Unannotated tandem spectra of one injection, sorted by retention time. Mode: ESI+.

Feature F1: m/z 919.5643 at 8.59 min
strong (>30%): 919.564 622.277 578.286
medium (5-30%): 917.564 903.571 902.555 901.549 677.308 651.281 623.287 605.268 604.276 592.267 591.257 579.293 563.270 562.257 536.243 535.249 519.278 506.268 477.252

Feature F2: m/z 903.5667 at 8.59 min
strong (>30%): 903.568 901.552 661.304 575.267
medium (5-30%): 900.538 886.563 885.555 841.540 663.309 662.308 625.259 623.253 607.255 606.283 593.268 591.252 576.264 563.219 520.245 519.236 515.245 460.226

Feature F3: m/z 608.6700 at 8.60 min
strong (>30%): 608.670
medium (5-30%): 590.659 353.388 352.385 297.323 296.320
weak (<5%): 606.655 591.662 356.380 354.392 338.371 324.351 300.314 282.306

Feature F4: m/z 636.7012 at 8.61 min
strong (>30%): 636.701
medium (5-30%): 618.697 352.385 324.352
weak (<5%): 635.146 634.710 634.534 634.500 633.475 633.318 633.142 619.698 379.215 356.376 353.390 338.373 328.352 325.359 311.288 296.326 193.100 123.018

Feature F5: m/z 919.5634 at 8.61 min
strong (>30%): 919.563 622.280 591.258 578.286
medium (5-30%): 903.549 902.561 901.552 651.279 623.283 604.272 593.266 592.260 579.293 564.268 563.265 536.240 535.240 519.271 507.271 506.262 491.244 477.260

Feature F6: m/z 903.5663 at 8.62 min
strong (>30%): 903.568 901.555 661.302 606.284 575.262 520.244
medium (5-30%): 900.541 887.559 886.559 885.557 703.358 663.314 662.312 623.246 607.286 593.267 591.260 576.263 563.229 548.277 519.234 515.242

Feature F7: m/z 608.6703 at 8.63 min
strong (>30%): 608.670
medium (5-30%): 590.658 353.388 352.385 296.320
weak (<5%): 606.660 591.663 356.381 338.370 324.352 300.315 297.324 282.303

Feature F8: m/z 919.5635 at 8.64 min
strong (>30%): 919.563 622.278 591.263 578.289
medium (5-30%): 917.551 903.557 902.556 901.550 677.293 651.279 623.280 609.273 604.267 593.272 592.264 579.290 563.262 536.238 531.237 518.229 506.265 477.257

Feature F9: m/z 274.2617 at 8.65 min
strong (>30%): 274.262 256.250
medium (5-30%): 257.249 254.234 106.057 102.063 88.045
weak (<5%): 259.123

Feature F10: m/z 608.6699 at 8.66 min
strong (>30%): 608.670
medium (5-30%): 590.659 353.390 352.386 296.320
weak (<5%): 606.661 591.664 356.382 324.350 300.313 297.323 282.306

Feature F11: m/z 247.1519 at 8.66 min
strong (>30%): 124.062
medium (5-30%): 165.092 148.064 125.064 107.032
weak (<5%): 189.093

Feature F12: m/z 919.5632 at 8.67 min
strong (>30%): 919.561 591.261 578.287
medium (5-30%): 903.560 902.559 901.549 677.298 623.284 622.282 609.269 604.269 593.266 592.262 579.288 564.268 563.264 531.236 518.231 506.260 503.243 491.243 477.261

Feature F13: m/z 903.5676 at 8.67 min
strong (>30%): 903.567 606.285 520.244
medium (5-30%): 901.553 887.568 886.562 885.555 661.305 635.284 607.286 593.276 576.268 575.264 548.277 521.250 519.235 515.242 492.250 461.228 460.219
weak (<5%): 547.267 505.222

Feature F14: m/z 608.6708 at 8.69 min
strong (>30%): 608.671
medium (5-30%): 590.660 353.389 352.386 297.324 296.320
weak (<5%): 606.654 591.663 356.381 338.370 324.349 300.315 282.306

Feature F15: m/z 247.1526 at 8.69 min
strong (>30%): 124.062
medium (5-30%): 165.092 148.064 125.066
weak (<5%): 107.033

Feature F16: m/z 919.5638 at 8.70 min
strong (>30%): 919.562 591.261
medium (5-30%): 917.554 902.561 901.560 678.302 677.301 651.289 623.280 622.277 604.271 592.262 579.289 578.290 563.265 559.230 536.244 535.231 531.238 518.230 503.244 476.256

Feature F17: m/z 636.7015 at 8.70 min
strong (>30%): 636.701
medium (5-30%): 352.386 324.354
weak (<5%): 634.725 634.573 634.495 634.398 634.155 633.475 633.315 619.692 618.695 356.375 353.387 338.373 328.353 325.360 315.224 311.288 310.299 237.097 193.101

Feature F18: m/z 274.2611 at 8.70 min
strong (>30%): 274.262
medium (5-30%): 256.248 254.236 212.219 106.061 102.065 88.043 70.034
weak (<5%): 230.233

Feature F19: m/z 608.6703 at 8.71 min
strong (>30%): 608.670
medium (5-30%): 590.661 353.389 352.386 296.320
weak (<5%): 592.670 591.662 356.382 338.365 324.349 300.314 297.323 282.303

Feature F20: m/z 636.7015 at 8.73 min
strong (>30%): 636.704
medium (5-30%): 618.691 353.388 352.386 325.357 324.352
weak (<5%): 635.136 634.717 634.538 634.493 634.157 633.535 619.686 380.414 356.378 329.363 328.349 311.287 237.097 197.058 193.106 177.066

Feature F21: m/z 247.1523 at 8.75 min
strong (>30%): 124.062
medium (5-30%): 165.093 148.064 107.032
weak (<5%): 125.062

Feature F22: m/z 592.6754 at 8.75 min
strong (>30%): 592.675
weak (<5%): 590.643 590.552 589.529 589.420 547.291 340.386 338.333 312.318 311.287 284.318

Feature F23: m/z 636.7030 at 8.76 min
strong (>30%): 636.703
medium (5-30%): 618.688 352.387 324.353
weak (<5%): 634.706 634.671 634.507 633.536 633.449 619.700 615.580 357.385 356.376 353.390 328.346 325.354 310.299 300.313 296.320 283.248

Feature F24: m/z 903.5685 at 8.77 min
strong (>30%): 903.567 606.284 520.245
medium (5-30%): 887.567 886.564 885.556 662.308 661.303 635.285 607.287 593.272 576.266 575.263 548.277 521.247 519.238 515.243 505.221 493.252 492.248 461.228 460.222

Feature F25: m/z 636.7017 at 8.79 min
strong (>30%): 636.702
medium (5-30%): 352.385 324.354
weak (<5%): 634.725 634.534 633.542 633.455 619.702 618.693 380.411 376.348 356.389 353.389 338.369 328.354 325.358 296.325 295.142

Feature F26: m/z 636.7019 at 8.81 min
strong (>30%): 636.702
medium (5-30%): 618.687 352.387 324.353
weak (<5%): 634.597 634.545 634.486 633.543 633.476 633.409 620.700 619.697 380.417 356.386 353.390 328.347 325.357 237.094 209.062 193.103

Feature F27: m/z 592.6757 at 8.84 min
strong (>30%): 592.675
weak (<5%): 590.566 590.505 590.435 590.380 589.500 589.431 589.214 533.260 349.157 338.335 323.138 312.317 284.322 237.094

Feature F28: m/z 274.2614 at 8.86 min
strong (>30%): 274.261
medium (5-30%): 257.250 256.252 254.233 212.224 106.057 88.047
weak (<5%): 191.075

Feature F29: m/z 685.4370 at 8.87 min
strong (>30%): 685.436
medium (5-30%): 683.560 666.637 300.279 282.267 264.256
weak (<5%): 683.438 682.583 667.641 299.049 283.279 270.260 265.242 253.087 251.113

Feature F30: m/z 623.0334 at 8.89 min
strong (>30%): 623.033 620.706 540.005 477.986
medium (5-30%): 558.015 541.006 475.990 455.985 415.965 413.973 393.964 351.952 331.942 311.286 289.928
weak (<5%): 494.002 416.952 394.962 353.950 329.954

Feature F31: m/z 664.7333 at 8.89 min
strong (>30%): 664.733
medium (5-30%): 662.576 353.391 352.387
weak (<5%): 662.447 662.401 661.560 661.462 661.424 647.720 646.721 495.264 489.355 439.205 356.371 349.145 311.285 209.064 136.039

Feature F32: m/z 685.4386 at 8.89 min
strong (>30%): 685.440
medium (5-30%): 683.584 683.407 683.319 667.635 300.283 282.269
weak (<5%): 682.555 666.637 355.068 299.050 283.270 265.239 264.257 181.062 151.088 107.060

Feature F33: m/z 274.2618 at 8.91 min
strong (>30%): 274.262
medium (5-30%): 272.246 256.253 254.234 230.231 230.124 106.059 102.064 100.047 88.048 70.032

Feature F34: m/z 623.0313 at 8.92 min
strong (>30%): 623.032 620.707 540.004 477.987
medium (5-30%): 620.629 558.016 541.008 475.989 457.979 455.984 415.964 413.971 393.965 351.951 331.944
weak (<5%): 478.984 414.959 373.954 352.936 290.920 289.931 167.985

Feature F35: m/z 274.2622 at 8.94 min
strong (>30%): 274.261
medium (5-30%): 272.247 256.251 254.237 228.211 212.220 106.059 88.045
weak (<5%): 230.233 148.067 100.047

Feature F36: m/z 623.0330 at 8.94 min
strong (>30%): 623.032 620.704 540.005 477.986
medium (5-30%): 558.013 541.010 475.992 455.983 415.967 413.974 393.962 351.953 331.943
weak (<5%): 621.435 457.985 123.015

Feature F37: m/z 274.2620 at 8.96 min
strong (>30%): 274.261
medium (5-30%): 257.251 256.252 254.233 106.059 88.046 70.032
weak (<5%): 272.247 255.232 230.123 102.063 100.047

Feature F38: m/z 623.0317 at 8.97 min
strong (>30%): 623.031 620.708 540.004 477.986
medium (5-30%): 621.403 558.013 541.005 475.990 455.985 415.965 413.972 393.962 351.954 331.945
weak (<5%): 621.485 620.609 620.408 559.032 395.955 290.917 289.934 247.920

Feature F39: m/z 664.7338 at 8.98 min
strong (>30%): 664.734
medium (5-30%): 662.570 661.574 647.721 646.728 352.385
weak (<5%): 662.474 661.471 551.327 495.267 439.197 356.379 353.385 338.371 324.351 311.281 235.080 136.038

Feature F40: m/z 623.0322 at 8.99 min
strong (>30%): 623.033 620.705 540.004 477.984
medium (5-30%): 558.014 541.008 475.988 455.983 415.971 413.972 393.962 351.951 331.944 291.922 125.966
weak (<5%): 621.463 620.517 478.985 311.285 289.932 245.921

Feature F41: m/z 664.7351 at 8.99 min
strong (>30%): 664.734 352.388
medium (5-30%): 646.729 495.265 353.388
weak (<5%): 662.591 662.560 661.575 661.522 661.450 647.727 551.320 437.191 356.377 267.112 184.053

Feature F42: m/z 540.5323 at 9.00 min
strong (>30%): 540.532 311.285 256.249
medium (5-30%): 538.503 537.306 349.160 312.287 285.286 284.283 284.249 283.251 282.266 274.262 257.254 237.093 181.067
weak (<5%): 537.486 478.493 291.113 235.117 193.065 135.055

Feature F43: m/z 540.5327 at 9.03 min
strong (>30%): 540.531 311.283 284.285 283.249 256.249
medium (5-30%): 538.584 538.518 537.612 537.489 478.496 312.288 285.288 284.257 274.263 264.253 257.256 237.095 181.063
weak (<5%): 538.257 319.106 237.130 223.077

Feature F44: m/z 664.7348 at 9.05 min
strong (>30%): 664.735 352.385
medium (5-30%): 353.384
weak (<5%): 662.707 662.600 662.541 661.574 647.723 646.735 551.320 495.276 356.379 354.393 338.366 184.051 136.038 123.017

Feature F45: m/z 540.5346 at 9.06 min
strong (>30%): 540.532 311.284 283.250 256.251
medium (5-30%): 538.528 538.487 537.489 537.250 478.502 312.288 285.289 284.283 284.252 282.268 274.263 264.254 257.254 251.110 195.081 123.017 102.064 88.046

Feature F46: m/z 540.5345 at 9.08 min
strong (>30%): 540.535 311.283 284.284 256.250
medium (5-30%): 538.530 538.493 537.490 537.255 312.286 302.288 283.251 282.266 274.263 264.261 257.255
weak (<5%): 538.411 524.518 295.135 285.285 258.256 193.067 71.054

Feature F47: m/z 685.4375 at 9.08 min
strong (>30%): 685.436
medium (5-30%): 683.598 667.637 666.642 300.278 282.266 264.253
weak (<5%): 682.565 668.649 337.163 331.216 301.282 283.269 252.254 169.019 104.043

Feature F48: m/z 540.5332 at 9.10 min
strong (>30%): 540.533 311.285 284.283 283.253 256.252
medium (5-30%): 538.608 537.606 537.482 537.455 537.324 478.494 312.286 285.287 282.266 257.253 177.066 102.063
weak (<5%): 538.523 537.279 520.516 264.257 123.016

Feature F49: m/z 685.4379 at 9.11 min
strong (>30%): 685.437
medium (5-30%): 683.608 667.640 666.644 300.278 283.273 282.267 265.238 264.255
weak (<5%): 683.548 683.434 683.384 682.569 668.642 649.631 648.622 517.450 109.073

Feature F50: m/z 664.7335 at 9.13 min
strong (>30%): 664.732 352.387
medium (5-30%): 646.724 356.375 353.391
weak (<5%): 662.722 662.576 662.501 661.561 661.501 661.453 647.722 551.322 495.261 437.193 311.277 298.260 136.037 133.077 119.059 111.090 109.078

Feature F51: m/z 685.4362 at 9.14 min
strong (>30%): 685.436
medium (5-30%): 683.589 668.619 667.638 666.641 300.280 282.267 264.255
weak (<5%): 668.655 650.620 648.636 459.318 315.188 283.269 252.256 95.058

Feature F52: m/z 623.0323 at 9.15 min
strong (>30%): 623.031 620.706 558.015 540.005 477.985
medium (5-30%): 541.007 478.981 475.991 457.979 455.983 415.965 413.970 393.964 353.949 351.952 331.947 289.930
weak (<5%): 395.961 333.938 290.916 287.940

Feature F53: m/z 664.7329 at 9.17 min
strong (>30%): 664.734
medium (5-30%): 661.465 646.723 353.384 352.384
weak (<5%): 662.566 662.500 662.457 661.600 551.329 311.286 184.055

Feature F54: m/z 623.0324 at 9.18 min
strong (>30%): 623.031 540.003 477.986
medium (5-30%): 620.708 558.015 541.008 475.990 457.980 455.983 415.967 413.971 393.964 351.954 331.944
weak (<5%): 478.983 414.957 391.968 290.915 289.929

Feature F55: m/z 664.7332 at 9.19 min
strong (>30%): 664.733
medium (5-30%): 646.728 353.386 352.387
weak (<5%): 662.726 662.569 661.449 495.258 356.376 184.056 158.947 109.073

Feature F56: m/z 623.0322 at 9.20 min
strong (>30%): 623.032 540.004 477.986
medium (5-30%): 620.706 558.015 541.007 475.990 457.980 455.983 415.966 413.971 395.959 393.964 353.945 351.952 331.945 289.931 269.925
weak (<5%): 478.985

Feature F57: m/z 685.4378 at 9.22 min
strong (>30%): 685.438 282.267
medium (5-30%): 683.632 683.566 683.345 669.609 668.612 667.645 666.638 650.622 648.623 318.284 300.280 283.270 270.264 266.242 265.241 264.259 159.098 109.073 102.027 95.055

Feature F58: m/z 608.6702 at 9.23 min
strong (>30%): 608.670
medium (5-30%): 590.661 353.390 352.386 296.320
weak (<5%): 591.664 356.383 338.370 324.352 300.314 297.322 282.305

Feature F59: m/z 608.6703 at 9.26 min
strong (>30%): 608.671
medium (5-30%): 590.661 353.391 352.385 297.324 296.321
weak (<5%): 592.667 591.667 356.384 354.391 348.319 338.369 324.354 320.851 300.315 200.935 184.870

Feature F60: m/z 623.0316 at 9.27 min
strong (>30%): 623.031 558.018 540.003 477.986
medium (5-30%): 620.706 541.009 475.990 457.980 455.984 415.966 413.970 395.957 393.963 353.946 351.951 331.942
weak (<5%): 373.955 329.949 289.930 287.935

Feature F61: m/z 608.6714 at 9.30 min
strong (>30%): 608.670
medium (5-30%): 590.659 352.387 297.323 296.320
weak (<5%): 591.672 356.384 354.389 353.390 338.365 300.317 282.300 218.902 216.908 208.879 200.934

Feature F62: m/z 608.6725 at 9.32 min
strong (>30%): 608.669
medium (5-30%): 590.660 353.387 352.385 300.314 297.322 296.320
weak (<5%): 591.666 356.388 242.829 198.844 184.056

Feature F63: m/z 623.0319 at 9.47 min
strong (>30%): 623.032 540.004 477.986
medium (5-30%): 558.016 541.008 475.989 457.979 455.982 415.967 413.970 393.964 351.951 331.944 289.931
weak (<5%): 478.983 395.959 373.958 353.948 329.949 291.929 290.917 269.925

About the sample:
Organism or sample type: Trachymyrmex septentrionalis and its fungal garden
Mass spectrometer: impact HD
Extract: dichloromethane:methanol 2:1
Material: fungus garden
Latitude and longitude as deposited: 34.59 N, 78.45 W
Data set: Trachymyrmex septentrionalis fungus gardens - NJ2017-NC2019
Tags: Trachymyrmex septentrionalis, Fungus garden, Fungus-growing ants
